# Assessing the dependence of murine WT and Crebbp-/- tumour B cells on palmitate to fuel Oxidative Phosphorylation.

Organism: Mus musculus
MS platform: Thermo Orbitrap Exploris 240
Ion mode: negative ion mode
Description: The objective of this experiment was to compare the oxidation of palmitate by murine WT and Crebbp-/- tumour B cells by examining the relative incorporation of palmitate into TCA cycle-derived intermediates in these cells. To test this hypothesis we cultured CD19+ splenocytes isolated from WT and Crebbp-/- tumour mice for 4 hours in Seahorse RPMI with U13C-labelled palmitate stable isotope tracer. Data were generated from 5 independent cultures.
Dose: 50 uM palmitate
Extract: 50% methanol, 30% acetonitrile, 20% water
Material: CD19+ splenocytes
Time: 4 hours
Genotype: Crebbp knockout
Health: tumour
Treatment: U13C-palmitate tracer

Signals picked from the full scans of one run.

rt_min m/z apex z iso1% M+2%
9.42 195.997 5.0e4 - - -
9.42 752.740 3.7e4 - - -
9.43 601.988 4.1e5 1 10 -
9.43 526.823 1.9e5 - - -
9.43 730.759 1.2e5 - - -
9.43 168.991 1.2e5 - - -
9.43 767.773 5.1e4 - - -
9.43 779.747 4.3e4 - - -
9.43 775.758 4.2e4 - - -
9.43 265.148 3.9e4 - - -
9.43 102.038 3.8e4 - - -
9.45 504.011 4.7e5 - - -
9.45 534.805 2.5e5 - - -
9.45 510.847 2.2e5 1 18 17
9.45 266.968 6.3e4 - - -
9.45 296.895 4.9e4 - - -
9.45 480.982 4.7e4 - - -
9.46 632.782 2.3e5 - - -
9.46 428.856 8.9e4 - - -
9.46 828.735 6.9e4 - - -
9.46 436.828 6.5e4 - - -
9.46 666.757 5.0e4 - - -
9.46 620.808 4.1e4 - - -
9.48 432.856 2.3e5 - - -
9.48 304.992 1.1e5 - - -
9.48 535.037 7.8e4 - - -
9.49 572.790 7.7e4 - - -
9.49 819.925 7.3e4 - - -
9.49 304.982 4.5e4 - - -
9.49 413.871 3.7e4 - - -
9.51 91.022 4.9e5 - - -
9.51 74.025 2.0e5 - - -
9.51 200.119 1.9e5 - - -
9.51 728.797 7.8e4 - - -
9.53 178.884 6.5e5 - - -
9.53 194.900 3.9e5 - - -
9.53 296.820 2.5e5 - - -
9.53 194.906 2.1e5 - - -
9.53 198.893 2.1e5 - - -
9.53 274.872 1.9e5 - - -
9.53 294.872 8.6e4 - - -
9.53 387.010 4.4e4 - - -
9.53 310.053 4.1e4 - - -
9.54 532.841 1.8e5 - - -
9.54 458.853 8.1e4 - - -
9.54 646.783 6.2e4 - - -
9.54 426.914 4.8e4 - - -
9.54 213.077 4.1e4 - - -
9.54 347.029 3.8e4 - - -
9.56 170.997 6.9e5 - - -
9.56 406.034 2.9e5 - - -
9.56 412.870 2.5e5 - - -
9.56 428.847 1.6e5 - - -
9.56 630.819 1.3e5 - - -
9.56 335.879 6.6e4 - - -
9.56 152.986 6.4e4 - - -
9.56 289.033 6.3e4 - - -
9.56 309.061 5.6e4 - - -
9.57 663.025 1.5e5 1 39 -
9.57 282.020 1.2e5 2 34 -
9.57 721.948 9.3e4 - - -
9.57 761.002 8.0e4 - - -
9.57 336.876 5.7e4 - - -
9.57 744.760 5.2e4 - - -
9.57 283.024 3.7e4 - - -
9.59 165.058 1.0e5 - - -
9.59 532.828 8.9e4 - - -
9.59 782.985 7.8e4 1 35 -
9.59 409.145 6.0e4 - - -
9.59 518.820 4.1e4 - - -
9.59 307.007 3.7e4 - - -
9.60 685.007 7.2e4 - - -
9.60 552.803 4.8e4 - - -
9.62 474.813 1.0e5 - - -
9.62 232.902 4.5e4 - - -
9.63 216.928 5.7e5 - - -
9.63 356.861 9.5e4 - - -
9.63 450.829 6.6e4 - - -
9.63 289.115 5.7e4 - - -
9.63 214.883 5.5e4 - - -
9.63 568.780 4.2e4 - - -
9.65 170.997 6.9e5 - - -
9.65 74.025 2.0e5 - - -
9.65 454.838 1.6e5 - - -
9.65 330.870 1.5e5 - - -
9.65 314.893 1.3e5 - - -
9.65 525.993 1.1e5 - - -
9.65 236.984 9.3e4 - - -
9.65 184.002 6.8e4 - - -
9.65 256.917 4.2e4 - - -
9.65 461.160 3.9e4 - - -
9.66 308.057 6.7e5 - - -
9.66 198.918 2.7e5 - - -
9.66 394.846 1.8e5 1 11 -
9.66 434.864 1.4e5 - - -
9.66 352.890 1.4e5 - - -
9.66 623.970 1.1e5 - - -
9.66 548.805 6.2e4 - - -
9.66 423.161 6.1e4 - - -
9.66 426.013 4.0e4 - - -
9.68 643.944 3.8e4 - - -
9.70 434.852 5.9e4 - - -
9.70 558.005 3.8e4 - - -
9.71 197.895 7.6e5 1 12 -
9.71 178.884 5.3e5 - - -
9.71 296.820 5.0e5 - - -
9.71 354.838 2.5e5 - - -
9.71 198.893 1.8e5 - - -
9.71 179.884 6.5e4 - - -
9.73 165.058 9.5e4 - - -
9.73 598.949 6.8e4 - - -
9.73 210.012 6.3e4 - - -
9.74 362.051 5.0e5 1 10 -
9.74 500.972 4.3e5 1 21 20
9.74 236.903 4.3e5 - - -
9.74 460.028 1.1e5 - - -
9.74 136.991 1.0e5 - - -
9.74 821.888 7.0e4 1 29 -
9.76 603.966 6.8e5 - - -
9.76 116.929 5.2e5 - - -
9.76 723.909 2.2e5 - - -
9.76 393.011 6.6e4 - - -
9.76 815.053 6.4e4 - - -
9.76 118.918 6.2e4 - - -
9.77 272.883 3.2e5 - - -
9.77 620.931 3.8e4 - - -
9.79 263.475 4.5e5 2 25 -
9.79 625.948 2.5e5 - - -
9.79 701.943 1.9e5 1 14 -
9.79 641.912 1.3e5 1 20 -
9.79 647.916 1.0e5 - - -
9.80 739.889 9.1e4 - - -
9.80 745.892 7.8e4 - - -
9.80 264.474 7.1e4 - - -
9.80 837.866 6.2e4 - - -
9.80 565.962 4.8e4 - - -
9.80 674.928 4.3e4 - - -
9.80 573.950 4.0e4 - - -
9.80 622.939 3.7e4 - - -
9.82 625.935 3.3e5 1 28 17
9.82 356.999 1.6e5 - - -
9.82 543.935 1.4e5 - - -
9.82 723.926 1.1e5 - - -
9.82 255.913 8.3e4 - - -
9.82 724.912 7.0e4 1 75 -
9.82 645.922 6.5e4 - - -
9.82 516.973 6.0e4 2 48 -
9.82 663.894 5.5e4 - - -
9.82 259.013 4.9e4 - - -
9.82 429.414 3.9e4 - - -
9.83 259.022 2.4e5 - - -
9.83 545.968 7.1e4 - - -
9.83 717.077 4.9e4 - - -
9.83 843.869 4.5e4 - - -
9.85 604.969 8.6e4 - - -
9.85 198.992 4.8e4 - - -
9.85 312.464 4.1e4 - - -
9.87 184.986 6.1e5 1 8 -
9.87 527.970 1.4e5 - - -
9.87 652.047 6.2e4 - - -
9.87 549.940 6.0e4 - - -
9.87 262.963 5.8e4 - - -
9.87 256.910 5.4e4 - - -
9.88 282.963 6.3e4 - - -
9.88 172.993 4.0e4 - - -
9.88 342.929 3.9e4 - - -
9.90 168.981 1.2e5 - - -
9.90 742.069 8.3e4 - - -
9.90 332.891 6.3e4 - - -
9.91 170.997 7.3e5 - - -
9.91 314.880 4.3e5 - - -
9.91 74.025 1.9e5 - - -
9.91 296.869 5.6e4 - - -
9.91 374.847 5.3e4 - - -
9.91 272.924 4.3e4 - - -
9.91 315.880 4.2e4 - - -
9.91 118.999 4.1e4 - - -
9.91 303.083 4.1e4 - - -
9.93 314.961 5.5e4 - - -
9.94 272.883 6.7e5 - - -
9.94 197.895 5.7e5 - - -
9.94 195.906 4.3e5 - - -
9.94 275.872 1.8e5 - - -
9.94 350.860 1.6e5 - - -
9.94 273.883 1.4e5 - - -
9.96 392.857 5.1e4 - - -
9.97 336.888 1.3e5 - - -
10.01 352.850 1.8e5 - - -
10.01 192.911 1.2e5 - - -
10.02 74.025 1.5e5 - - -
10.04 194.937 7.2e5 - - -
10.04 499.988 4.5e4 - - -
10.05 174.937 7.0e5 - - -
10.05 402.011 3.4e5 - - -
10.07 350.892 5.6e4 - - -
10.08 194.928 5.3e5 - - -
10.08 289.068 3.5e5 1 14 -
10.08 387.035 3.5e5 1 11 -
10.08 387.045 1.3e5 - - -
10.08 196.923 5.3e4 - - -
